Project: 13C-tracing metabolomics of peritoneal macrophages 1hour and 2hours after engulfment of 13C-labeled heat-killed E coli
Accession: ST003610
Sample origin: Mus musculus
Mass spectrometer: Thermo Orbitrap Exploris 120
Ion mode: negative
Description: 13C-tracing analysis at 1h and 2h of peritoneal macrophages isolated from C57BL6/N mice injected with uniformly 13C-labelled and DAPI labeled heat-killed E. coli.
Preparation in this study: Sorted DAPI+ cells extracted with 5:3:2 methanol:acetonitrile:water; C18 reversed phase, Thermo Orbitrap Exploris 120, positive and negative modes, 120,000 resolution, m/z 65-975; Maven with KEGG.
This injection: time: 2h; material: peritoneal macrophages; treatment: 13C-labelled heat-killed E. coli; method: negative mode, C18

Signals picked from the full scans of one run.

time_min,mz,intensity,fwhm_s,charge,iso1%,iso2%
2.57,740.538,1.4e5,3,-,-,-
2.57,433.167,1.0e5,2,-,-,-
2.57,898.589,2.0e5,2,-,-,-
2.57,255.088,8.5e4,1,-,-,-
2.58,459.255,3.2e5,9,-,-,-
2.58,587.356,2.8e5,4,-,-,-
2.58,488.270,2.7e5,5,-,-,-
2.58,666.319,1.8e5,3,-,-,-
2.58,179.910,1.4e5,8,-,-,-
2.58,91.567,8.3e4,4,-,-,-
2.58,660.381,1.5e5,8,-,-,-
2.58,725.494,1.5e5,4,-,-,-
2.58,457.275,1.5e5,7,-,-,-
2.58,612.386,1.4e5,3,-,-,-
2.58,818.548,1.1e5,3,-,-,-
2.58,581.401,1.1e5,5,-,-,-
2.58,479.118,9.9e4,2,-,-,-
2.58,823.646,7.5e4,2,-,-,-
2.59,841.572,1.8e5,6,-,-,-
2.59,911.565,1.7e5,2,-,-,-
2.59,597.368,1.6e5,6,-,-,-
2.59,127.341,1.5e5,2,-,-,-
2.59,819.495,1.5e5,4,-,-,-
2.59,445.247,5.3e5,2,-,-,-
2.59,367.246,5.0e5,13,-,-,-
2.59,731.436,4.8e5,9,-,-,-
2.59,799.550,3.6e5,2,1,60,-
2.59,91.317,3.4e5,2,-,-,-
2.59,339.231,2.8e5,11,-,-,-
2.59,97.328,2.7e5,1,-,-,-
2.59,778.576,2.6e5,10,-,-,-
2.59,591.333,2.5e5,3,-,-,-
2.59,241.217,2.0e5,2,-,-,-
2.59,408.269,1.8e5,3,-,-,-
2.59,522.221,1.5e5,1,-,-,-
2.59,681.546,1.5e5,4,-,-,-
2.59,518.263,1.4e5,1,-,-,-
2.59,501.230,1.4e5,2,-,-,-
2.59,564.345,1.2e5,4,-,-,-
2.59,289.070,1.1e5,2,-,-,-
2.59,698.513,1.0e5,2,-,-,-
2.59,284.268,9.4e4,2,-,-,-
2.59,393.278,7.6e4,2,-,-,-
2.60,398.258,2.2e5,3,-,-,-
2.60,519.258,1.8e5,9,-,-,-
2.60,797.554,1.5e5,4,-,-,-
2.60,586.532,1.4e5,3,-,-,-
2.60,91.816,1.4e5,2,-,-,-
2.60,369.241,1.4e5,11,-,-,-
2.60,539.391,1.2e5,3,-,-,-
2.60,734.436,1.2e5,3,-,-,-
2.60,713.426,1.2e5,6,-,-,-
2.60,297.244,9.9e4,3,-,-,-
2.60,525.357,9.7e4,1,-,-,-
2.60,455.268,8.5e4,3,-,-,-
2.60,395.293,4.1e5,14,-,-,-
2.60,116.931,2.4e5,2,-,-,-
2.60,796.548,1.4e5,6,-,-,-
2.60,501.248,8.9e4,2,-,-,-
2.60,684.456,1.6e5,2,-,-,-
2.60,89.024,1.5e5,15,-,-,-
2.60,648.470,1.4e5,7,-,-,-
2.60,768.551,1.4e5,5,-,-,-
2.60,382.263,1.3e5,9,-,-,-
2.60,443.268,1.3e5,11,-,-,-
2.60,575.248,1.3e5,18,-,-,-
2.61,517.278,4.7e5,30,-,-,-
2.61,72.993,1.7e5,27,-,-,-
2.61,460.258,1.1e5,2,-,-,-
2.61,91.816,1.1e5,3,-,-,-
2.61,155.002,4.8e5,16,-,-,-
2.61,509.342,2.6e5,2,-,-,-
2.62,471.274,1.7e5,19,-,-,-
2.62,523.341,1.4e5,4,-,-,-
2.62,366.251,1.2e5,2,-,-,-
2.62,275.072,8.0e4,2,-,-,-
2.62,828.568,1.7e5,7,-,-,-
2.63,439.301,8.3e4,2,-,-,-
2.63,688.581,7.8e4,2,-,-,-
2.63,278.055,7.5e4,2,-,-,-
2.63,889.572,2.4e5,3,-,-,-
2.63,65.260,2.2e5,57,-,-,-
2.63,323.190,1.5e5,3,-,-,-
2.63,782.498,1.2e5,6,-,-,-
2.63,691.463,1.1e5,2,-,-,-
2.63,703.600,1.0e5,2,-,-,-
2.64,365.285,2.6e5,4,-,-,-
2.64,187.098,1.6e5,13,-,-,-
2.64,185.075,1.5e5,4,-,-,-
2.64,127.341,1.4e5,4,-,-,-
2.64,160.937,1.4e5,11,-,-,-
2.64,125.900,1.3e5,4,-,-,-
2.64,91.816,1.2e5,3,-,-,-
2.64,763.532,8.6e4,2,-,-,-
2.64,662.378,6.8e4,3,-,-,-
2.64,684.957,1.7e5,3,2,59,-
2.64,437.305,1.3e5,8,-,-,-
2.64,345.168,1.1e5,3,-,-,-
2.64,278.188,1.0e5,3,-,-,-
2.64,518.262,8.4e4,2,-,-,-
2.64,631.365,8.1e4,3,-,-,-
2.64,389.274,7.6e4,4,-,-,-
2.64,595.370,7.3e4,1,-,-,-
2.64,365.279,5.3e5,1,-,-,-
2.64,339.210,3.8e5,1,-,-,-
2.64,633.529,3.2e5,2,-,-,-
2.64,634.532,2.6e5,1,-,-,-
2.64,97.328,2.3e5,3,-,-,-
2.64,501.229,1.3e5,5,-,-,-
2.64,411.288,1.3e5,7,-,-,-
2.64,305.216,1.2e5,2,-,-,-
2.64,566.246,1.1e5,1,-,-,-
2.64,341.206,1.1e5,2,-,-,-
2.64,377.086,1.1e5,2,-,-,-
2.65,665.316,2.0e5,3,-,-,-
2.65,125.900,1.2e5,2,-,-,-
2.65,315.254,1.1e5,3,-,-,-
2.65,802.553,9.7e4,3,-,-,-
2.65,822.560,8.6e4,2,-,-,-
2.65,510.341,6.0e4,2,-,-,-
2.65,712.487,1.9e5,3,-,-,-
2.65,670.300,1.2e5,2,-,-,-
2.66,526.377,1.5e5,2,-,-,-
2.66,593.874,1.3e5,2,-,-,-
2.66,699.981,9.1e4,4,-,-,-
2.66,134.865,1.5e5,5,-,-,-
2.66,489.265,1.1e5,2,-,-,-
2.66,173.046,1.1e5,4,-,-,-
2.66,649.518,1.1e5,3,-,-,-
2.66,734.436,8.2e4,3,-,-,-
2.66,592.336,7.5e4,2,-,-,-
2.67,393.277,1.2e5,4,-,-,-
2.67,761.562,7.2e4,2,-,-,-
2.67,329.249,2.9e5,1,-,-,-
2.67,584.516,1.4e5,3,-,-,-
2.67,815.563,1.2e5,4,-,-,-
2.67,465.085,1.1e5,1,-,-,-
2.67,125.900,9.8e4,2,-,-,-
2.67,75.009,7.9e4,3,-,-,-
2.67,115.004,6.2e4,3,-,-,-
2.68,254.221,2.0e5,1,-,-,-
2.68,299.259,2.0e5,2,-,-,-
2.68,305.216,1.6e5,2,-,-,-
2.68,91.816,1.3e5,3,-,-,-
2.68,199.007,8.7e4,2,-,-,-
2.68,392.284,8.6e4,2,-,-,-
2.68,735.479,1.3e5,3,1,62,-
2.68,842.547,1.1e5,3,-,-,-
2.68,297.244,9.7e4,2,-,-,-
2.69,335.236,1.9e5,2,-,-,-
2.69,511.334,1.4e5,4,-,-,-
2.69,287.994,9.8e4,5,-,-,-
2.69,784.513,9.3e4,2,-,-,-
2.69,112.999,1.2e5,3,-,-,-
2.69,583.513,4.0e5,3,-,-,-
2.69,389.296,3.3e5,4,-,-,-
2.69,915.588,1.9e5,2,-,-,-
2.69,378.294,1.3e5,6,-,-,-
2.69,157.863,1.3e5,4,-,-,-
2.69,179.910,1.3e5,5,-,-,-
2.69,779.575,1.3e5,8,-,-,-
2.69,758.526,1.1e5,6,-,-,-
2.69,593.259,1.0e5,2,-,-,-
2.69,738.629,7.5e4,2,-,-,-
2.69,341.137,7.3e4,2,-,-,-
2.70,91.317,3.4e5,3,-,-,-
2.70,99.926,3.1e5,6,-,-,-
2.70,545.238,2.8e5,9,-,-,-
2.70,530.302,2.2e5,10,-,-,-
2.70,389.287,2.0e5,7,-,-,-
2.70,365.289,1.8e5,9,-,-,-
2.70,724.484,1.8e5,7,-,-,-
2.70,509.330,1.8e5,3,-,-,-
2.70,697.463,1.7e5,6,-,-,-
2.70,127.341,1.7e5,5,-,-,-
2.70,518.281,1.5e5,16,-,-,-
2.70,547.235,1.5e5,8,-,-,-
2.70,581.401,1.3e5,2,-,-,-
2.70,773.634,1.3e5,6,-,-,-
2.70,797.555,1.2e5,4,-,-,-
2.70,768.552,1.0e5,4,-,-,-
2.70,538.377,1.0e5,2,-,-,-
2.70,65.482,9.1e4,43,-,-,-
2.70,662.378,8.6e4,2,-,-,-
2.70,747.566,8.0e4,1,-,-,-
2.70,727.547,7.8e4,1,-,-,-
2.70,871.691,7.2e4,3,-,-,-
2.70,338.237,1.5e5,22,-,-,-
2.70,168.989,1.2e5,7,-,-,-
2.70,573.485,9.4e4,1,-,-,-
2.70,331.284,9.1e4,4,-,-,-
2.70,306.201,8.3e4,1,-,-,-
2.70,277.057,7.6e4,2,-,-,-
2.71,698.469,1.4e5,6,2,93,-
2.71,680.475,1.1e5,7,-,-,-
2.71,612.386,9.2e4,2,-,-,-
2.71,120.032,4.5e5,132,-,-,-
2.71,667.314,8.7e4,2,-,-,-
2.71,91.567,7.5e4,9,-,-,-
2.72,688.482,1.9e5,3,-,-,-
2.72,666.319,1.2e5,10,-,-,-
2.72,815.561,9.4e4,3,-,-,-
2.72,393.313,8.7e4,3,-,-,-
2.72,138.890,3.1e5,24,-,-,-
2.72,483.328,2.8e5,44,-,-,-
2.72,166.994,1.2e5,7,-,-,-
2.72,121.016,1.2e5,4,-,-,-
2.72,817.535,9.6e4,2,-,-,-
2.72,466.310,9.6e4,4,-,-,-
2.72,112.015,9.2e4,2,-,-,-
2.73,409.291,3.4e5,6,-,-,-
2.73,866.592,1.0e5,3,-,-,-
2.73,349.073,9.2e4,1,-,-,-
2.73,430.216,1.0e5,3,-,-,-
2.73,712.989,8.5e4,2,-,-,-
2.73,609.528,3.1e5,2,-,-,-
2.73,365.286,2.8e5,4,-,-,-
2.74,185.075,1.1e5,13,-,-,-
2.74,341.168,7.1e4,2,-,-,-
2.74,365.277,4.8e5,4,-,-,-
2.74,797.533,2.6e5,2,1,53,-
2.74,573.322,1.3e5,2,-,-,-
2.74,685.462,1.1e5,4,-,-,-
2.74,724.987,1.1e5,2,-,-,-
2.74,529.297,1.0e5,4,-,-,-
2.74,572.515,8.1e4,2,-,-,-
2.75,735.479,1.7e5,2,-,-,-
2.75,700.485,1.3e5,2,-,-,-
2.75,581.401,1.2e5,5,-,-,-
2.75,315.254,9.6e4,4,-,-,-
2.75,114.020,9.2e4,2,-,-,-
2.75,448.239,8.7e4,2,-,-,-
2.75,423.252,7.9e4,2,-,-,-
2.75,790.551,1.6e5,2,-,-,-
2.75,457.275,1.3e5,13,-,-,-
2.75,847.570,1.3e5,3,-,-,-
2.75,501.248,1.2e5,6,-,-,-
2.75,697.965,9.6e4,4,-,-,-
2.75,133.992,7.2e4,3,-,-,-
2.76,84.009,3.4e5,20,-,-,-
2.76,841.571,1.6e5,5,-,-,-
2.76,298.156,1.5e5,11,-,-,-
2.76,717.528,8.4e4,3,-,-,-
2.76,75.009,8.4e4,4,-,-,-
2.76,366.222,7.7e4,3,-,-,-
2.76,439.301,1.5e5,6,-,-,-
2.76,770.529,1.3e5,11,-,-,-
2.76,779.576,1.2e5,4,-,-,-
2.76,657.457,7.7e4,2,-,-,-
2.77,341.044,1.6e5,8,-,-,-
2.77,793.558,1.5e5,6,-,-,-
2.77,391.262,1.5e5,1,-,-,-
2.77,699.980,1.2e5,6,-,-,-
2.77,513.303,1.2e5,5,-,-,-
2.77,469.293,1.2e5,6,-,-,-
2.77,845.566,1.1e5,5,-,-,-
2.77,381.241,9.9e4,9,-,-,-
2.77,777.562,9.5e4,5,-,-,-
2.77,103.040,9.4e4,13,-,-,-
2.77,127.841,9.2e4,18,-,-,-
2.77,677.449,8.6e4,4,-,-,-
2.77,281.129,6.8e4,2,-,-,-
2.77,91.317,3.3e5,7,-,-,-
2.77,660.381,2.6e5,2,-,-,-
2.77,744.555,2.5e5,3,-,-,-
2.77,394.299,2.4e5,5,-,-,-
2.77,351.231,1.6e5,58,-,-,-
2.77,365.343,1.5e5,6,-,-,-
2.77,422.151,1.3e5,4,-,-,-
2.77,763.532,1.2e5,7,-,-,-
2.77,467.232,1.0e5,3,-,-,-
2.77,725.496,1.0e5,4,-,-,-
2.77,138.020,1.0e5,2,-,-,-
2.77,546.240,8.2e4,3,-,-,-
2.78,585.360,5.2e5,49,-,-,-
2.78,714.508,2.6e5,15,-,-,-
2.78,97.328,1.5e5,1,-,-,-
2.78,447.244,1.3e5,5,-,-,-
2.78,501.230,1.2e5,4,-,-,-
2.78,556.317,1.0e5,8,-,-,-
2.78,740.500,9.5e4,2,-,-,-
2.78,773.634,8.6e4,2,-,-,-
2.78,566.248,7.6e4,2,-,-,-
2.78,134.899,6.8e4,2,-,-,-
2.78,389.326,3.3e5,9,-,-,-
2.78,398.258,1.3e5,6,-,-,-
2.78,217.854,1.1e5,3,-,-,-
2.78,305.216,9.9e4,4,-,-,-
2.78,405.286,8.5e4,2,-,-,-
2.78,698.513,7.7e4,3,-,-,-
2.78,721.503,2.9e5,4,-,-,-
2.78,411.288,1.5e5,6,-,-,-
2.78,169.834,1.3e5,5,-,-,-
2.78,471.263,1.3e5,2,-,-,-
2.78,791.403,8.6e4,5,-,-,-
2.79,160.937,1.7e5,2,-,-,-
2.79,649.303,1.7e5,5,1,48,-
2.79,765.527,1.3e5,12,-,-,-
2.79,828.568,1.2e5,6,-,-,-
2.79,817.535,1.1e5,6,-,-,-
2.79,365.237,1.0e5,4,-,-,-
2.79,714.428,9.8e4,2,-,-,-
2.79,134.891,1.8e5,6,-,-,-
2.79,97.328,1.5e5,1,-,-,-
2.79,547.235,1.3e5,4,-,-,-
2.79,430.215,1.3e5,4,-,-,-
2.79,156.866,1.0e5,5,-,-,-
2.79,134.866,6.8e4,3,-,-,-
2.80,509.337,4.5e5,31,-,-,-
2.80,571.513,3.3e5,2,1,56,-
2.80,132.868,2.2e5,7,-,-,-
2.80,135.042,1.9e5,5,-,-,-
2.80,91.816,1.2e5,3,-,-,-
2.80,199.007,1.1e5,9,-,-,-
2.80,83.058,8.9e4,1,-,-,-
2.80,313.165,7.8e4,3,-,-,-
2.80,705.570,7.1e4,2,-,-,-
2.80,134.897,3.9e5,4,-,-,-
2.80,370.262,3.9e5,28,-,-,-
2.80,287.994,1.2e5,9,-,-,-
2.80,291.067,1.2e5,9,-,-,-
2.80,842.547,1.2e5,6,-,-,-
2.80,481.115,1.2e5,6,-,-,-
2.80,365.297,1.0e5,6,-,-,-
2.81,305.249,1.5e5,1,-,-,-
2.81,745.559,1.1e5,8,-,-,-
2.81,673.966,1.0e5,1,-,-,-
2.81,454.274,9.9e4,4,-,-,-
2.81,798.558,7.9e4,2,-,-,-
2.81,114.020,6.4e4,3,-,-,-
2.81,237.099,5.8e4,3,-,-,-
2.81,821.567,1.1e5,3,-,-,-
2.81,670.300,1.0e5,4,-,-,-
2.81,378.294,1.0e5,3,-,-,-
2.81,587.323,1.0e5,4,-,-,-
2.81,573.322,7.6e4,2,-,-,-
2.82,480.310,2.1e5,4,-,-,-
2.82,315.254,1.0e5,10,-,-,-
2.82,467.232,8.9e4,3,-,-,-
2.82,311.296,3.4e5,3,-,-,-
2.82,97.328,1.4e5,2,-,-,-
2.82,735.980,1.1e5,2,-,-,-
2.82,166.994,9.0e4,4,-,-,-
2.82,865.573,1.4e5,5,-,-,-
2.82,845.567,1.3e5,2,-,-,-
2.82,80.975,1.1e5,8,-,-,-
2.82,366.250,1.0e5,4,-,-,-
2.82,306.201,9.3e4,2,-,-,-
2.83,443.269,1.1e5,12,-,-,-
2.83,353.032,1.1e5,7,-,-,-
2.83,344.169,1.0e5,4,-,-,-
2.83,275.049,8.8e4,2,-,-,-
2.83,178.067,7.6e4,2,-,-,-
2.83,509.384,3.1e5,2,-,-,-
2.83,126.905,1.6e5,11,-,-,-
2.83,396.296,1.3e5,3,-,-,-
2.83,398.258,9.1e4,3,-,-,-
2.83,580.361,7.7e4,2,-,-,-
2.83,753.549,6.8e4,4,-,-,-
2.84,136.892,3.4e5,2,-,-,-
2.84,112.999,1.5e5,6,-,-,-
2.84,192.083,1.1e5,3,-,-,-
2.84,147.019,1.0e5,6,-,-,-
2.84,682.546,7.8e4,2,-,-,-
2.84,171.103,7.5e4,3,-,-,-
2.84,521.219,6.9e4,2,-,-,-
2.84,389.295,2.7e5,4,-,-,-
2.84,91.816,1.2e5,3,-,-,-
2.84,525.357,9.8e4,8,-,-,-
2.84,91.567,7.5e4,1,-,-,-
2.85,864.569,3.9e5,4,-,-,-
2.85,130.957,3.2e5,15,-,-,-
2.85,596.348,2.0e5,17,-,-,-
2.85,629.369,1.9e5,4,-,-,-
2.85,389.287,1.8e5,9,-,-,-
2.85,775.548,1.8e5,3,-,-,-
2.85,819.496,1.2e5,4,-,-,-
2.85,418.344,9.4e4,3,-,-,-
2.85,100.934,9.2e4,2,-,-,-
2.85,501.230,9.2e4,3,-,-,-
2.85,278.188,7.4e4,3,-,-,-
2.85,779.576,1.3e5,4,-,-,-
2.85,697.463,1.2e5,2,-,-,-
2.85,285.083,1.0e5,2,-,-,-
2.85,75.506,6.1e4,2,-,-,-
2.86,529.297,9.1e4,2,-,-,-
2.86,377.086,8.7e4,3,-,-,-
2.86,116.926,2.4e5,6,-,-,-
2.86,97.328,1.3e5,2,-,-,-
2.86,311.981,1.1e5,5,-,-,-
2.86,798.558,8.9e4,5,-,-,-
2.86,307.195,7.8e4,5,-,-,-
2.86,711.980,7.6e4,2,2,135,-
2.86,423.145,7.5e4,3,-,-,-
2.87,727.549,1.2e5,6,-,-,-
2.87,536.407,1.1e5,2,-,-,-
2.87,115.004,8.9e4,1,-,-,-
2.87,327.180,8.1e4,4,-,-,-
2.87,367.246,3.9e5,15,-,-,-
2.87,337.312,1.2e5,4,-,-,-
